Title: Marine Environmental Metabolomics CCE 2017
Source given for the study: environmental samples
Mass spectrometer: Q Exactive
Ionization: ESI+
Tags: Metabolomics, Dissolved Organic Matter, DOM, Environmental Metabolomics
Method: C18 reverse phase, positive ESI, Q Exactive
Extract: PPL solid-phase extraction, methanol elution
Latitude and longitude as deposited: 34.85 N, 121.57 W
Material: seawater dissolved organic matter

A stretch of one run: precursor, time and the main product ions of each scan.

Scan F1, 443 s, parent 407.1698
Major, >15%: 407.1688,329.1384,283.1321,301.1433
Minor, <15%: 375.1433,227.1067,315.1226,269.1178,255.1009,119.0856,255.1373,287.1268,297.1118,315.1585,361.1645,389.1543,311.1273,213.0916,241.1226,389.2033,329.1743,269.1532,145.1014,357.1343,185.0964,311.1647,223.1118,213.1278,225.1271,199.1118,209.0963,273.1483,211.1114,273.1122,183.1168,187.1119

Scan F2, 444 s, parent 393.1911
Major, >15%: 393.1917,315.1574,255.1006,269.1534,361.1258,375.1808,227.1075,287.1261,301.1418,255.1380,333.1312,259.1322,315.1206,241.1226,283.1314,343.1532,297.1470,173.0956,329.1734,273.1120,333.1695,269.1175,171.1170,347.1847,213.0918,211.1110,227.1424,357.1684,199.1113,361.1648,187.1114,183.1167,157.1010,119.0853,301.1051,325.1428

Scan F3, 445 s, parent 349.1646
Major, >15%: 349.1646,285.1486,331.1537,303.1591,271.1334,243.1379,229.1221,289.1433,157.1014,317.1391,211.1120,299.1276,331.1913,187.1126,197.1328,215.1066,225.1272,257.1543,243.1008,257.1157,289.1079,171.1169,313.1797,229.0868,183.1171,119.0857,173.0959,159.1172,313.1428,143.0857,253.1234,145.1013,109.0649,201.0916,201.1277,197.0968

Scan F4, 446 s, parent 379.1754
Major, >15%: 379.1752,301.1432,241.1227,361.1649,259.1332,319.1545,287.1275,227.1073,255.1379,347.1499,273.1489,213.1273,329.1382,269.1176,199.1116,283.1328,213.0915,333.1691,315.1586,245.1162,203.1066,173.0964,241.0867,157.1020,185.1323,169.1011,171.1172,273.1122,185.0970,343.1551,217.1226,145.1013,107.0857,215.1072,231.1393,269.1530

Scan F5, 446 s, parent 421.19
Major, >15%: 421.1881,283.1325,343.1544,403.1719,325.1439,297.1482,389.1649,315.1585,311.1273,269.1176,329.1390,371.1501,301.1437,107.0856,357.1709,361.1658,241.1226,229.1229,119.0856
Minor, <15%: 269.1537,109.0648,197.0964,173.0962,389.1224,265.1211,213.0910,255.1377,183.1173,297.1116,251.1064,169.1015,255.1035,225.1274,157.1009,93.0700,223.1122

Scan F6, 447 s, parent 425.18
Major, >15%: 315.1228,287.1279,347.1500,333.1341,375.1417,269.1172,259.1332,227.1069,273.1123,245.1169,255.1012,393.1545,301.1436,297.1126,329.1382,217.1234,315.1594,231.1023,185.0964,365.1606,241.0867,301.1075,213.0914,241.1224,229.1234,109.0649,305.1384,145.1016,147.0808,223.1123,329.1747,171.1174,319.1545,211.1123,257.1174,343.1181

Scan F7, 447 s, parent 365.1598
Major, >15%: 365.1585,287.1277,259.1333,199.1118,227.1071,333.1337,305.1387,245.1172,301.1800,347.1494,157.1015,171.1166,273.1124,347.1842,217.1226,273.1457,185.0963,287.1638,203.1077,241.1219,315.1223,319.1523,185.1331,173.0962,231.1023,189.0900,315.1592,231.1382,213.1279,173.1330,107.0857,259.1694,201.1281,243.1384,329.1751
Minor, <15%: 319.1895

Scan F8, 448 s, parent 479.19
Major, >15%: 479.1904
Minor, <15%: 447.1603,341.1380,401.1608,123.0805,281.1163,119.0855,267.1384,135.0807,109.0650,239.1078,133.1014,173.0967,157.1016,415.2125,227.1065,373.1649,323.1285,369.1324,383.1476,313.1429,341.1747,253.1216,355.1548,93.0701,419.1683,267.1033,201.0908,309.1474,199.1114,161.0961,223.1125,241.1230,215.1060,121.1017,177.0915

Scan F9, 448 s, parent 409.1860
Major, >15%: 409.1875,331.1542,271.1327,299.1272,313.1432,285.1483,215.1071,317.1384,359.1489,257.1170,377.1639,289.1432,229.1217,243.1024,285.1123,303.1587,239.1065,391.1742,135.0801,303.1220,173.0966,253.1228,211.1118,349.1643,243.1378,271.0968,157.1016,213.0912,377.1227,187.1119,199.1117,317.1013,341.1379,201.0909,145.1013,161.0965

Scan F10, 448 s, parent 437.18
Major, >15%: 437.1844,359.1493,299.1279,405.1529
Minor, <15%: 285.1129,377.1602,313.1432,281.1171,271.1332,345.1337,173.0965,225.1280,267.1021,341.1383,215.1069,419.1706,229.1224,159.0807,239.1066,327.1217,257.1176,317.1386,253.1218,189.0912,331.1181,299.1645,327.1596,341.1760,303.1217,295.1327,227.1065,281.1539,271.0975,211.1118,241.1228,245.1178

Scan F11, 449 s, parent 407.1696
Major, >15%: 407.1686,375.1428,269.1172,329.1380
Minor, <15%: 241.1226,283.1329,301.1436,389.1519,255.1010,297.1121,361.1644,315.1232,227.1069,389.2025,357.1717,347.1487,255.1382,329.1750,357.1332,213.1275,213.0912,199.1115,287.1278,225.1278,185.0960,315.1587,371.1853,347.1865,311.1636,283.1692,259.1335,229.1228,173.0965,159.1173,269.1525,297.1486

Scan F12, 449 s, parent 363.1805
Major, >15%: 363.1809,345.1705,285.1487,299.1637,317.1748,215.1071,303.1589,257.1537,331.1546,225.1284,243.1371,171.1170,157.1019,327.1589,271.1322,303.1230,313.1436,257.1177,331.1175,285.1123,243.1021,267.1384,271.1695,183.1169,229.1228,211.1119,187.1119,239.1429,119.0855,199.1122,131.0857,211.1484,201.0909,197.0966,197.1331,289.1434

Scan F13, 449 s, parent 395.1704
Major, >15%: 395.1727,317.1386,257.1175,285.1121,271.1335,303.1224,299.1278,243.1017,345.1346,345.1656,335.1499,229.1225,377.1591,363.1436,215.1073,289.1432,199.1120,197.0965,239.1072,299.1635,211.1133,201.0907,187.1119,171.1169,275.1279,145.1010,173.0965,157.1012,243.1390,261.1123,285.1478,225.0913,119.0856
Minor, <15%: 257.1542,213.1275,229.0869

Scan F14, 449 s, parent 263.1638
Major, >15%: 263.1641
Minor, <15%: 147.0806,161.0962,207.1019,203.1433,189.0914,119.0856,245.1534,133.1013,159.1168,135.0807,185.1328,157.1015,143.0857,81.0701,105.0699,175.1120,107.0858,163.0756,203.1064,95.0493,175.1481,189.1278,217.1227,227.1433,145.1015,83.0492,161.1324,159.0808,245.1171,93.0699,179.1067,203.0703,199.1479,111.0443,171.1171

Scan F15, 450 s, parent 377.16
Major, >15%: 377.1579,359.1880
Minor, <15%: 299.1635,299.1286,257.1170,317.1383,271.1330,229.1222,313.1796,359.1497,285.1122,197.0968,225.1279,345.1713,211.1116,215.1074,253.1220,327.1585,285.1483,187.1118,183.1171,239.1063,119.0859,157.1013,345.1333,281.1536,225.0917,281.1173,313.1429,271.1687,107.0857,331.1535,331.1917,173.0966,171.1171,253.1580

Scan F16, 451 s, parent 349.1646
Major, >15%: 349.1642,84.0809,81.0702,271.1331,331.1541,243.1385,303.1584,317.1388,98.0966,285.1485,289.1433,229.1225,257.1164,215.1069,331.1907,257.1544,211.1114,171.1171,197.1325,187.1126,299.1279,225.1273,229.0872,201.0913,195.1858,289.1070,173.0962,185.1327,133.1011,285.1849,175.1119,107.0857,95.0855,145.1012,161.0966,159.1170

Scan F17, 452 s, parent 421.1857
Major, >15%: 421.1881,343.1538,389.1621,403.1722,255.1387,315.1597,283.1326,297.1477,361.1655,329.1379,325.1438,371.1463,311.1271
Minor, <15%: 265.1226,375.1811,223.1119,227.1068,237.1283,269.1541,169.1016,301.1430,315.1220,241.1223,283.0964,361.1272,197.1324,213.0916,145.1016,225.1281,269.1171,171.1173,211.1121,93.0700,385.2038,185.0964,257.1170

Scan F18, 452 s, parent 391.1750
Major, >15%: 149.0236,391.1751,313.1431
Minor, <15%: 331.1552,359.1530,285.1486,373.1634,211.1118,341.1383,299.1277,225.1279,271.1338,215.1071,253.1224,183.1172,373.2029,359.1137,271.0964,267.1384,327.1955,213.1276,173.0967,281.1176,197.1329,295.1333,185.0966,107.0856,243.1380,355.1544,345.1706,119.0857,327.1584,145.1016,239.1074,257.1176,185.1329

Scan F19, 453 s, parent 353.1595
Major, >15%: 353.1584,321.1328,215.1066,275.1279,261.1124,233.1171,173.0964,293.1386,335.1483,187.1121,247.1329,243.1017,201.0905,229.1214,219.1019,119.0856,145.1010,205.1219,303.1225,159.1174,307.1538,289.1794,187.0755,159.0806,191.1064,229.0861,133.1013,303.1588,247.0966,177.0915,289.1431,217.1225,107.0855,157.1015,335.1866,161.0961

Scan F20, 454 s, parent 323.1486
Major, >15%: 323.1480,217.1225,231.1016,291.1224,245.1167,263.1274,203.1071,265.1435,109.0649,157.1013,175.1118,127.0755,305.1748,95.0490,199.1116,179.0703,159.1169,93.0702,259.1691,171.1168,305.1375,179.1435,187.1123,145.1008,151.0760,161.0963,245.1531,231.1374
Minor, <15%: 273.1122,119.0858,133.1013,259.1341,175.0754,213.0916,287.1644,217.0859

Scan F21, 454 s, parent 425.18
Major, >15%: 287.1281,347.1492,315.1219,241.1230,273.1118,375.1435,329.1392,213.0923,365.1607,259.1324,273.1483,301.1432,243.1382,227.1070,255.1007,407.1707,245.1171,333.1330,171.1170,185.0961,269.1169,199.1115,301.1070,211.1120,217.1227,189.0913,157.1015,283.1322,389.1580,361.1289,351.1451,393.1170,215.1070,119.0855,201.0912,123.0805

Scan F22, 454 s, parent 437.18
Major, >15%: 437.1845
Minor, <15%: 359.1485,377.1599,345.1346,405.1523,299.1277,271.1327,341.1383,327.1225,317.1391,387.1438,211.1120,281.1173,229.1231,313.1433,285.1117,341.1757,173.0966,215.1067,267.1022,197.0962,225.0914,253.1229,285.1485,359.1876,345.1711,313.1058,171.1170,419.1699,299.1642,309.1123,245.1166,255.1374,369.1710,257.1164,201.0913

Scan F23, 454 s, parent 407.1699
Major, >15%: 407.1717,269.1187,329.1402,375.1433,241.1229,315.1236
Minor, <15%: 287.1292,347.1512,227.1069,283.1337,329.1764,255.1386,389.2012,211.1133,187.1129,343.1935,301.1446,273.1124,283.1702,297.1140,389.1593,237.1286,201.0920,297.1497,269.1542,357.1348,107.0859,357.1729,119.0860,173.0968,197.1334,255.1032,361.1667,311.1296,315.1613,213.1288

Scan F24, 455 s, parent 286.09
Major, >15%: 250.1122,194.0496,182.0496
Minor, <15%: 286.0900,248.0965

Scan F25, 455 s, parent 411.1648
Major, >15%: 411.1631
Minor, <15%: 301.1424,227.1072,273.1472,231.1020,361.1660,333.1331,287.1274,255.1397,301.1067,273.1140,379.1350,213.1274,315.1596,259.0950,203.1064,333.1700,241.0860,185.0959,241.1227,217.0865,109.0650,229.1229,215.1068,305.1371,157.1015,145.1013,123.0806,213.0910,245.1170,187.1118,199.1115,259.1322,105.0702,315.1225,319.1176

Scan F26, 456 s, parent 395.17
Major, >15%: 395.1693,257.1172,317.1384,363.1440,303.1225,285.1118,215.1073,229.1230,271.1326,335.1490,289.1435,345.1335,239.1070,275.1280,243.1018,377.1569,211.1126,203.1071,201.0913,173.0964,225.0919,243.1386,299.1639,299.1277,197.0961,187.1124,119.0856,171.1170,303.1595
Minor, <15%: 199.1122,233.1181,259.1334,145.1013,349.1640,327.1229,241.1226

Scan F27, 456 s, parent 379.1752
Major, >15%: 379.1750,301.1431,241.1227,347.1498,273.1479,283.1331,227.1076,287.1278,319.1549,273.1137,255.1371,259.1343,269.1171,361.1627,213.1277,329.1376,315.1587,199.1115,119.0855,157.1011,217.1232,343.1534,145.1012,171.1169,319.1172,185.1333,245.1174,173.0964,195.1173,241.0865,133.1012,213.0912,201.1278,315.1223,177.0908,185.0970

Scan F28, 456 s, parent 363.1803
Major, >15%: 363.1812,345.1704,285.1485,299.1640,257.1180,303.1558,317.1754,257.1532,229.1228,331.1501,271.1693,327.1591,303.1229,243.1016,243.1379,331.1235,313.1435,215.1074,211.1122,171.1167,271.1333,197.0962,157.1024,197.1328,239.1438,299.1274,285.1129,225.0913,225.1279,317.1380,119.0857,201.0916,253.1224,145.1013,211.1488,159.1173

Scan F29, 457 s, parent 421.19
Major, >15%: 421.1871,283.1328,343.1542,255.1392,403.1732,389.1609,371.1465,311.1275,227.1077,297.1484,329.1381,269.1173,325.1432
Minor, <15%: 237.1279,301.1431,265.1217,361.1650,157.1016,241.1225,315.1217,215.1071,119.0856,185.0963,269.1526,107.0856,147.0806,195.1164,375.1796,301.1076,239.1070,259.1333,273.1488,389.1201,145.1016,287.1255,171.1171

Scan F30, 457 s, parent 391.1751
Major, >15%: 149.0235,391.1744,313.1428
Minor, <15%: 331.1534,253.1222,359.1498,267.1372,299.1274,373.2039,285.1480,373.1640,271.1328,341.1403,157.1009,225.1278,167.0341,211.1120,171.1169,133.1011,345.1696,281.1171,313.1787,243.1379,215.1073,257.1171,355.1910,327.1589,201.0911,197.1323,211.1483,239.1066,317.1385,197.0965,227.1072,161.0963,229.1226
